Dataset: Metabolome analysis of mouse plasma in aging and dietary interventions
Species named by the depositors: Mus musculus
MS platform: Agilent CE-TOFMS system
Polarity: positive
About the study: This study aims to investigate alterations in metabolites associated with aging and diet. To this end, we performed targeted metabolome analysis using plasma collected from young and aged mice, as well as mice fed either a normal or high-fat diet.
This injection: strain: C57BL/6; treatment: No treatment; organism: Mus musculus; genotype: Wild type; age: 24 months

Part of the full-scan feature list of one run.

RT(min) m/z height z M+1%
33.16 55.037 1.1e4 - -
33.16 66.371 6.1e3 - -
33.16 297.245 2.7e3 - -
33.16 67.342 2.5e3 - -
33.17 183.215 2.4e3 - -
33.18 129.033 1.1e4 - -
33.19 64.989 2.7e3 - -
33.20 66.159 1.3e4 - -
33.20 107.072 3.5e3 - -
33.20 67.021 3.1e3 - -
33.20 297.238 2.9e3 - -
33.20 64.018 2.8e3 - -
33.21 87.081 2.8e3 - -
33.23 66.211 8.5e3 - -
33.24 116.996 5.3e3 - -
33.24 66.596 4.4e3 - -
33.24 152.047 3.6e3 - -
33.24 93.053 3.1e3 - -
33.24 101.009 2.9e3 - -
33.24 223.107 2.3e3 - -
33.26 125.039 3.1e3 - -
33.27 251.079 2.3e3 - -
33.27 67.484 2.3e3 - -
33.28 65.968 8.9e3 - -
33.28 66.568 4.8e3 - -
33.28 162.990 4.2e3 - -
33.28 67.181 3.0e3 - -
33.28 101.012 2.7e3 - -
33.29 66.465 5.4e3 - -
33.29 487.358 3.1e3 - -
33.29 67.427 2.3e3 - -
33.30 182.033 2.9e3 - -
33.30 385.290 2.6e3 - -
33.33 165.008 3.0e3 - -
33.33 83.149 2.6e3 - -
33.34 107.069 3.7e3 - -
33.36 66.024 8.6e3 - -
33.36 66.700 4.2e3 - -
33.36 67.256 2.8e3 - -
33.36 64.853 2.3e3 - -
